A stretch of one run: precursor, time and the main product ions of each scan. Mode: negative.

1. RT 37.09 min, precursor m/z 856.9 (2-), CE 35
549.9 = 2
575.2 = 2
668.3 = 3
675.3 = 4
685.2 = 5
696.5 = 86
697.4 = 8
705.5 = 12
709.4 = 2
712.6 = 23
713.4 = 4
714.2 = 2
729.6 = 5
745.3 = 3
754.3 = 2
770.1 = 6
771.7 = 7
791.5 = 4
808.8 = 2
814.4 = 3
823.9 = 100
824.6 = 72
831.0 = 4
835.1 = 11
839.8 = 26
840.5 = 18
841.2 = 8
842.2 = 2
848.2 = 2

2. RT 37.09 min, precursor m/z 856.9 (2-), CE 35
545.4 = 3
575.9 = 3
684.6 = 2
687.5 = 3
696.6 = 53
705.7 = 7
712.4 = 9
713.5 = 6
721.5 = 4
725.7 = 3
728.5 = 3
745.9 = 3
771.8 = 5
775.3 = 6
780.5 = 2
786.7 = 3
787.4 = 2
795.0 = 2
811.6 = 5
812.7 = 4
813.4 = 7
814.8 = 2
818.8 = 5
820.7 = 4
823.9 = 100
824.6 = 36
826.5 = 4
831.0 = 5
831.6 = 4
833.0 = 5
834.4 = 3
838.6 = 6
839.9 = 38
840.6 = 8
841.4 = 3
842.2 = 3

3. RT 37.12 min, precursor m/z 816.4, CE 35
284.2 = 3
415.4 = 5
455.3 = 6
472.3 = 6
473.2 = 11
499.2 = 3
512.3 = 15
517.2 = 12
554.1 = 3
556.3 = 11
574.3 = 12
583.5 = 3
611.9 = 5
625.6 = 3
636.9 = 4
641.3 = 16
674.5 = 3
685.3 = 24
702.0 = 3
725.9 = 6
736.0 = 4
749.1 = 3
754.4 = 18
763.4 = 4
770.6 = 4
771.9 = 11
772.6 = 100
780.2 = 3
786.5 = 8
793.6 = 14
796.9 = 5
798.2 = 52
799.4 = 5
801.2 = 10
806.5 = 3
808.0 = 4

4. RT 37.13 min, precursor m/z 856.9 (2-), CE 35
667.9 = 2
696.6 = 42
697.4 = 4
705.7 = 4
712.5 = 9
713.5 = 9
757.8 = 3
791.7 = 7
808.6 = 4
813.7 = 3
815.4 = 3
824.2 = 100
825.1 = 17
827.4 = 3
833.3 = 3
834.6 = 5
835.4 = 3
839.2 = 5
840.0 = 19
840.8 = 6
842.2 = 9

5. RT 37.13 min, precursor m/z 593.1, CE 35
353.1 = 31
365.2 = 2
383.2 = 19
395.1 = 3
397.4 = 2
413.2 = 9
455.1 = 8
467.1 = 5
473.2 = 100
474.2 = 7
485.2 = 4
503.2 = 30
515.2 = 6
533.1 = 7
545.3 = 2
547.1 = 2
549.1 = 2
553.9 = 2
556.2 = 2
557.1 = 9
561.6 = 3
571.6 = 8
574.3 = 9
575.3 = 21
584.6 = 3

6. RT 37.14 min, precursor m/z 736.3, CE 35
425.2 = 12
569.4 = 3
586.2 = 3
604.9 = 3
674.5 = 3
691.5 = 6
692.5 = 7
700.4 = 3
705.3 = 5
714.1 = 56
718.3 = 100
719.4 = 3

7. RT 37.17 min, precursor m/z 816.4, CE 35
415.1 = 4
455.3 = 8
471.4 = 3
472.3 = 5
473.4 = 7
499.2 = 5
512.3 = 22
517.1 = 12
556.3 = 6
574.4 = 4
583.1 = 3
600.2 = 3
618.5 = 3
625.4 = 3
630.6 = 2
641.1 = 8
685.3 = 26
687.3 = 5
735.1 = 11
754.4 = 9
762.6 = 2
770.5 = 2
771.7 = 17
772.4 = 100
780.5 = 6
786.7 = 15
792.5 = 6
793.6 = 3
797.4 = 9
798.4 = 39
801.4 = 12

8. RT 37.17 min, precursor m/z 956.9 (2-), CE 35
525.3 = 33
792.0 = 14
799.7 = 12
802.4 = 18
817.0 = 23
818.0 = 16
826.4 = 14
831.5 = 13
853.9 = 22
856.0 = 45
861.4 = 11
868.5 = 18
875.5 = 12
877.7 = 32
890.6 = 22
895.9 = 15
897.1 = 14
899.4 = 33
900.2 = 12
905.1 = 27
911.3 = 26
917.1 = 11
924.2 = 12
926.2 = 61
933.2 = 50
933.9 = 14
934.9 = 100
935.5 = 90
939.2 = 99
940.3 = 15
942.2 = 89
943.2 = 11
1122.3 = 18
1371.2 = 21
1388.5 = 54
1389.7 = 24

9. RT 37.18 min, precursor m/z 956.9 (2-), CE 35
525.4 = 28
694.1 = 22
791.5 = 21
809.2 = 12
816.9 = 20
817.6 = 14
846.6 = 15
853.4 = 21
855.9 = 23
856.5 = 21
860.0 = 11
869.0 = 24
877.8 = 33
884.6 = 13
890.8 = 34
895.9 = 17
899.5 = 23
900.2 = 13
905.2 = 30
912.8 = 18
915.8 = 13
917.6 = 26
926.1 = 90
927.0 = 16
933.0 = 70
933.6 = 17
934.9 = 100
935.6 = 35
938.9 = 99
939.6 = 50
940.6 = 12
941.9 = 74
1122.4 = 24
1344.6 = 13
1358.6 = 14
1388.6 = 51

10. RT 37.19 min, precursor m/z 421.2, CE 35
130.0 = 4
162.0 = 3
184.0 = 5
223.2 = 4
290.2 = 100
403.0 = 2

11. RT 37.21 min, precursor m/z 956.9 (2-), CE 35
525.3 = 14
791.4 = 12
792.1 = 10
808.5 = 14
809.5 = 18
811.7 = 7
817.1 = 14
853.6 = 8
855.9 = 16
856.7 = 9
868.6 = 11
871.4 = 10
877.6 = 19
884.9 = 7
890.7 = 18
896.3 = 13
899.6 = 35
904.3 = 9
905.2 = 16
911.4 = 9
912.5 = 11
925.9 = 39
926.7 = 27
932.9 = 34
933.7 = 51
935.1 = 85
936.1 = 20
939.1 = 100
939.9 = 22
941.9 = 29
942.8 = 8
948.2 = 8
1122.6 = 15
1371.5 = 11
1388.5 = 32
1389.7 = 16

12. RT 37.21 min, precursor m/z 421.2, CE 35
130.1 = 3
162.1 = 2
179.1 = 2
184.1 = 6
290.2 = 100
404.3 = 4

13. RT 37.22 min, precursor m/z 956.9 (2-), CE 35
525.3 = 10
693.9 = 10
791.5 = 7
799.7 = 7
808.6 = 12
809.8 = 9
817.2 = 20
846.8 = 8
853.4 = 7
856.2 = 21
868.2 = 10
877.6 = 9
881.1 = 6
883.6 = 8
884.8 = 8
890.4 = 8
895.8 = 11
899.5 = 19
900.1 = 15
905.1 = 11
911.2 = 7
912.4 = 10
920.2 = 8
924.5 = 7
926.1 = 37
927.1 = 13
932.9 = 34
933.7 = 9
935.2 = 100
938.7 = 56
939.7 = 17
942.0 = 26
942.7 = 7
1122.5 = 9
1388.4 = 19
1389.6 = 10

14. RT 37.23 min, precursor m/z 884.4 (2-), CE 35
262.1 = 8
389.2 = 22
649.5 = 15
657.9 = 4
658.5 = 7
667.1 = 6
669.0 = 5
671.6 = 29
680.6 = 43
689.3 = 4
754.7 = 5
758.2 = 5
780.5 = 4
793.8 = 4
812.0 = 5
837.2 = 5
838.8 = 6
841.5 = 3
842.9 = 5
844.5 = 25
846.1 = 10
853.6 = 51
854.6 = 4
860.1 = 5
862.4 = 16
863.3 = 7
866.5 = 62
867.4 = 15
869.5 = 9
1281.9 = 3
1299.7 = 7
1343.6 = 100
1344.7 = 24
1361.7 = 4
1378.7 = 4
1440.8 = 6

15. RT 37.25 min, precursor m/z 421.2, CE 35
130.1 = 3
184.1 = 6
223.1 = 2
290.1 = 100

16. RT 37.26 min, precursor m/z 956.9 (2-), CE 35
525.3 = 13
742.7 = 13
791.6 = 15
799.5 = 8
816.9 = 12
831.6 = 9
853.6 = 11
855.8 = 26
856.6 = 8
875.6 = 7
877.4 = 9
878.1 = 13
884.5 = 7
887.3 = 9
888.5 = 7
890.3 = 14
895.9 = 14
896.5 = 12
899.4 = 21
900.0 = 9
905.2 = 8
911.4 = 11
917.0 = 9
920.1 = 13
926.1 = 28
933.0 = 29
933.6 = 21
935.1 = 100
938.4 = 20
939.2 = 54
942.2 = 33
1086.6 = 7
1122.5 = 11
1344.7 = 11
1388.5 = 26
1389.5 = 15

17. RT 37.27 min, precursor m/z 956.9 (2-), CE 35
525.2 = 24
694.4 = 10
791.4 = 16
792.5 = 24
799.5 = 14
808.5 = 19
817.4 = 11
847.1 = 17
856.1 = 32
857.1 = 12
868.8 = 19
869.6 = 16
875.0 = 14
876.1 = 13
877.7 = 46
878.6 = 16
891.0 = 24
896.1 = 39
899.7 = 11
911.7 = 15
924.4 = 20
925.3 = 14
926.1 = 70
927.2 = 14
932.9 = 36
933.6 = 47
935.0 = 100
935.7 = 60
938.8 = 67
939.6 = 69
942.2 = 65
943.0 = 12
1016.4 = 13
1122.2 = 11
1388.6 = 39
1389.7 = 23

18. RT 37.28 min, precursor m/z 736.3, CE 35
425.2 = 6
583.7 = 2
658.5 = 2
713.7 = 3
714.4 = 2
718.3 = 100

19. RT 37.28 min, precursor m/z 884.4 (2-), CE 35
262.1 = 8
292.1 = 5
389.2 = 29
649.9 = 7
662.6 = 3
671.3 = 24
672.1 = 6
680.6 = 24
681.3 = 5
689.2 = 9
729.0 = 5
752.6 = 4
784.9 = 5
794.1 = 36
803.0 = 5
808.8 = 3
829.4 = 3
839.4 = 3
840.4 = 5
844.8 = 4
846.2 = 5
853.3 = 21
854.1 = 12
862.3 = 39
863.0 = 8
866.6 = 55
867.6 = 8
869.3 = 8
870.1 = 10
1257.8 = 4
1299.7 = 9
1326.2 = 4
1343.6 = 100
1344.7 = 55
1361.5 = 6
1378.8 = 6

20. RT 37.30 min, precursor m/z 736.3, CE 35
381.2 = 2
425.2 = 8
600.4 = 2
658.5 = 3
674.3 = 2
700.3 = 2
718.3 = 100
719.3 = 3

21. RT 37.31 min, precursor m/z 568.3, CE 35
436.1 = 4
453.3 = 35
532.2 = 3
550.2 = 100

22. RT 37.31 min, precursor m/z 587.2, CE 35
454.3 = 6
471.4 = 4
472.3 = 5
512.4 = 2
541.6 = 3
542.5 = 6
551.3 = 14
569.2 = 100

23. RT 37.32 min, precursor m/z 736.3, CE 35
382.3 = 2
425.2 = 7
426.3 = 7
675.5 = 4
693.3 = 5
701.2 = 3
702.3 = 2
714.7 = 3
718.4 = 27
719.4 = 100
720.6 = 3
727.8 = 4

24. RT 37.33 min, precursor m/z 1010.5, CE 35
415.2 = 2
512.2 = 2
798.4 = 2
812.4 = 5
878.5 = 2
881.8 = 3
922.5 = 2
948.6 = 6
950.4 = 4
966.4 = 100
971.7 = 2
979.0 = 8
988.6 = 5
989.4 = 3
992.4 = 12

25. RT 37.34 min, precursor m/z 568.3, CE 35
436.3 = 3
453.4 = 31
532.2 = 2
550.3 = 100

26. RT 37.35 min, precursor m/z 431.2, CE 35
146.0 = 2
152.1 = 100
163.1 = 73
185.1 = 23
215.1 = 63
232.1 = 5
245.3 = 5
250.8 = 5
256.3 = 3
263.2 = 17
272.2 = 47
309.2 = 3
311.2 = 4
316.1 = 68
335.1 = 5
356.9 = 3
359.4 = 2
370.3 = 4
372.1 = 2
381.3 = 5
384.9 = 6
387.4 = 48
401.1 = 6
403.0 = 3
411.1 = 3
412.9 = 22

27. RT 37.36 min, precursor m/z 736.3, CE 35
347.5 = 2
425.3 = 4
426.3 = 3
659.3 = 2
674.5 = 2
675.5 = 3
692.4 = 5
702.4 = 4
715.0 = 3
718.5 = 35
719.4 = 100
720.2 = 2

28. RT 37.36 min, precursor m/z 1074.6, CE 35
389.3 = 4
538.8 = 4
599.4 = 6
648.4 = 26
684.5 = 3
718.5 = 6
727.2 = 11
728.5 = 22
745.5 = 100
746.7 = 3
762.5 = 12
802.6 = 3
873.4 = 5
887.0 = 3
890.5 = 3
898.8 = 5
911.9 = 5
912.5 = 4
921.4 = 2
928.4 = 4
947.5 = 3
948.2 = 3
983.7 = 4
993.6 = 6
999.6 = 2
1014.2 = 5
1026.7 = 3
1034.5 = 3
1039.6 = 2
1043.6 = 5
1047.6 = 3
1048.2 = 2
1052.1 = 31
1052.8 = 12
1056.4 = 36
1057.4 = 15

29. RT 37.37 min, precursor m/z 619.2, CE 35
357.4 = 2
369.3 = 2
384.2 = 3
401.9 = 2
529.9 = 4
538.7 = 4
541.2 = 3
573.2 = 100
574.3 = 5
575.3 = 3
583.2 = 3
597.9 = 7
600.7 = 8
601.3 = 3
602.3 = 5
603.7 = 3

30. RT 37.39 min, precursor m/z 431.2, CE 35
137.0 = 4
151.9 = 86
153.1 = 3
163.0 = 100
164.0 = 3
185.0 = 18
202.8 = 3
215.1 = 57
232.1 = 7
245.2 = 7
263.2 = 9
269.0 = 2
272.2 = 20
295.1 = 4
303.1 = 2
305.3 = 3
316.0 = 66
329.3 = 2
335.2 = 8
341.3 = 3
353.1 = 2
369.1 = 4
378.1 = 2
385.2 = 4
387.3 = 63
399.1 = 3
411.1 = 2
412.5 = 7
413.2 = 4

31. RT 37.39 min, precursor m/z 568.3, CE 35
436.3 = 3
453.4 = 34
532.2 = 4
533.4 = 2
550.2 = 100

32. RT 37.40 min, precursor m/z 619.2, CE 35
299.4 = 2
384.3 = 4
460.2 = 5
529.7 = 5
535.8 = 3
573.4 = 100
574.4 = 3
575.5 = 8
588.9 = 6
597.1 = 3
601.7 = 8
602.3 = 3

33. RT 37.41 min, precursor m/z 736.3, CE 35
425.3 = 3
426.2 = 4
641.4 = 2
656.2 = 2
659.5 = 3
680.5 = 2
692.2 = 3
701.1 = 2
707.4 = 2
715.5 = 3
718.8 = 33
719.4 = 100

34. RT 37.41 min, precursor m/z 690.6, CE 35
306.8 = 10
319.5 = 21
412.4 = 28
421.6 = 11
439.3 = 20
457.1 = 29
459.1 = 34
494.1 = 16
499.4 = 67
510.3 = 44
511.7 = 22
524.9 = 46
545.2 = 16
547.8 = 31
551.9 = 61
600.3 = 41
600.9 = 74
621.9 = 24
628.4 = 63
637.0 = 30
644.5 = 12
645.9 = 57
646.6 = 37
648.7 = 21
652.4 = 24
653.6 = 44
654.5 = 24
660.3 = 81
661.0 = 11
668.0 = 45
669.0 = 100
672.4 = 47
673.5 = 11
676.5 = 11
681.5 = 75
682.2 = 12

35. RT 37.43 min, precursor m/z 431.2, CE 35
146.1 = 6
152.0 = 95
153.1 = 3
163.0 = 100
164.2 = 3
185.0 = 25
215.1 = 56
232.0 = 7
245.0 = 4
263.1 = 12
272.2 = 41
316.1 = 77
385.3 = 3
387.3 = 83
412.6 = 4
413.2 = 6

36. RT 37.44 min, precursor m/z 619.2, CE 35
307.1 = 2
416.1 = 4
456.3 = 2
457.3 = 6
482.2 = 6
528.8 = 3
531.2 = 3
558.4 = 5
573.3 = 100
575.0 = 7
583.4 = 4
588.5 = 7
601.8 = 8
602.5 = 3
610.4 = 3

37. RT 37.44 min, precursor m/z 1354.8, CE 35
661.5 = 4
663.5 = 9
707.4 = 5
887.6 = 19
903.5 = 6
1015.5 = 61
1239.7 = 9
1240.6 = 2
1257.6 = 100
1310.6 = 2
1332.1 = 2
1336.1 = 3
1337.6 = 3

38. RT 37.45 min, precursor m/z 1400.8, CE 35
568.6 = 9
1058.2 = 3
1213.7 = 18
1247.8 = 32
1261.7 = 16
1294.6 = 11
1319.3 = 6
1360.3 = 6
1366.2 = 4
1378.1 = 83
1380.4 = 35
1382.0 = 100
1382.8 = 32

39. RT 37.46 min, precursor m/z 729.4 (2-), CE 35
336.5 = 14
354.3 = 14
369.7 = 9
373.5 = 10
426.4 = 16
451.3 = 15
457.2 = 29
465.7 = 14
469.4 = 13
505.2 = 24
505.9 = 14
514.5 = 100
515.2 = 16
541.3 = 16
558.9 = 9
562.8 = 20
572.0 = 19
636.5 = 42
645.6 = 14
655.7 = 16
672.0 = 69
672.6 = 89
684.4 = 12
688.5 = 12
689.8 = 10
713.1 = 18
720.5 = 96
721.2 = 24
843.4 = 12
914.8 = 19
915.7 = 17
971.5 = 69
972.6 = 27
1029.7 = 13
1327.7 = 9
1344.6 = 22

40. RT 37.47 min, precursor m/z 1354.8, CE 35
661.4 = 2
663.5 = 17
707.5 = 6
886.9 = 2
887.5 = 11
903.5 = 8
1015.6 = 57
1239.6 = 12
1240.6 = 4
1257.7 = 100
1310.3 = 2
1312.7 = 4

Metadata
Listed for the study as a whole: food metagenome, blank sample
Acquired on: LTQ-FT (Thermo Fisher Scientific)
Sample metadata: organism: food metagenome; food: Bread
Data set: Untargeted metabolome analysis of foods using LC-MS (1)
